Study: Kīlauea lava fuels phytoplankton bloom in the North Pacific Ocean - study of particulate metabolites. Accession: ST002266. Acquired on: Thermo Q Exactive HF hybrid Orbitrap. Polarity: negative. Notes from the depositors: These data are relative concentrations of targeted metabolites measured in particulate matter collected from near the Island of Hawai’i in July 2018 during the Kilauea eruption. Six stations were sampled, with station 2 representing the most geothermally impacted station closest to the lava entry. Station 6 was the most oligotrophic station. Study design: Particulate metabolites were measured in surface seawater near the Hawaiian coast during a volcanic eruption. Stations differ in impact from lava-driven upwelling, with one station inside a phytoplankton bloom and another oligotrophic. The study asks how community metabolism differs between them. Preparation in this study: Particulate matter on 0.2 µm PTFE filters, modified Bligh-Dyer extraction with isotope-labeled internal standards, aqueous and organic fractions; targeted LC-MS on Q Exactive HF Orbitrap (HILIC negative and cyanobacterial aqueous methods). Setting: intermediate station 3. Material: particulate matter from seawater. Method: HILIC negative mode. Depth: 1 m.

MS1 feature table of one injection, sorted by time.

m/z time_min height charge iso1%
355.9850 10.85 1.1e5 - -
693.3368 10.85 1.0e5 - -
338.9664 10.85 9.7e4 1 21
331.4804 10.85 9.2e4 - -
302.9898 10.85 7.4e4 - -
463.9881 10.85 7.0e4 - -
835.3451 10.85 6.9e4 - -
407.9894 10.85 5.9e4 - -
488.4930 10.85 5.7e4 - -
803.3370 10.85 5.4e4 - -
551.9954 10.85 5.2e4 - -
408.9883 10.85 4.8e4 - -
675.6693 10.85 4.2e4 - -
358.9805 10.85 4.1e4 - -
841.0020 10.85 3.1e4 - -
819.0078 10.85 3.1e4 - -
568.9951 10.85 3.0e4 - -
176.9520 10.85 3.0e4 - -
492.4880 10.85 2.9e4 - -
837.6746 10.85 2.7e4 - -
569.9952 10.85 2.6e4 - -
352.9894 10.85 2.2e4 - -
644.3278 10.85 2.2e4 - -
757.5042 10.85 1.9e4 - -
541.4965 10.85 1.6e4 - -
197.9728 10.87 3.5e5 - -
260.0780 10.87 1.4e5 - -
303.9802 10.87 1.3e5 1 27
497.6599 10.87 1.2e5 1 24
354.9866 10.87 1.1e5 - -
409.9867 10.87 9.8e4 - -
327.4862 10.87 9.7e4 - -
464.9871 10.87 9.2e4 - -
837.0087 10.87 8.9e4 - -
515.9937 10.87 8.3e4 - -
246.9824 10.87 7.5e4 - -
461.9919 10.87 6.9e4 - -
382.4865 10.87 6.7e4 - -
692.6716 10.87 6.5e4 - -
357.9820 10.87 6.3e4 - -
640.9992 10.87 5.8e4 - -
840.6704 10.87 5.7e4 - -
299.9862 10.87 5.3e4 - -
589.3277 10.87 5.0e4 - -
110.9158 10.87 5.0e4 - -
658.6673 10.87 4.8e4 - -
302.9814 10.87 4.8e4 - -
410.9850 10.87 4.5e4 - -
149.0447 10.87 4.4e4 - -
426.9890 10.87 4.3e4 - -
353.9878 10.87 4.2e4 - -
501.6540 10.87 4.1e4 - -
487.4946 10.87 4.1e4 - -
819.6744 10.87 4.0e4 - -
598.4936 10.87 4.0e4 - -
332.4790 10.87 3.9e4 - -
695.0013 10.87 3.4e4 - -
384.4838 10.87 3.4e4 - -
800.0103 10.87 3.3e4 - -
623.3315 10.87 3.2e4 - -
519.3217 10.87 3.0e4 - -
695.6663 10.87 3.0e4 - -
704.5010 10.87 2.9e4 - -
675.0041 10.87 2.9e4 - -
408.6555 10.87 2.9e4 - -
380.4898 10.87 2.9e4 - -
443.9911 10.87 2.7e4 - -
514.9950 10.87 2.6e4 3 149
342.9606 10.87 2.3e4 - -
836.5099 10.87 2.2e4 - -
447.3198 10.87 2.0e4 - -
781.6745 10.87 1.9e4 3 174
622.6651 10.87 1.8e4 - -
106.9217 10.88 1.4e5 - -
127.9425 10.88 8.1e4 - -
550.6633 10.88 4.3e4 - -
587.9959 10.88 4.0e4 - -
786.3361 10.88 3.9e4 - -
804.0038 10.88 3.5e4 - -
661.9963 10.88 3.0e4 - -
766.0044 10.88 2.9e4 - -
691.3398 10.88 2.3e4 - -
144.9691 10.90 3.9e5 - -
159.8444 10.90 3.8e5 - -
292.8920 10.90 3.4e5 - -
125.9454 10.90 2.7e5 - -
123.9483 10.90 2.7e5 - -
346.8794 10.90 2.5e5 - -
168.8314 10.90 2.2e5 - -
310.9027 10.90 2.1e5 - -
370.8694 10.90 2.0e5 - -
82.9530 10.90 2.0e5 - -
91.9656 10.90 1.2e5 - -
424.8569 10.90 8.2e4 - -
84.9500 10.90 6.8e4 - -
178.9490 10.90 5.7e4 - -
383.4853 10.90 5.0e4 - -
442.8672 10.90 4.1e4 - -
146.9661 10.90 3.7e4 - -
698.6609 10.90 3.1e4 - -
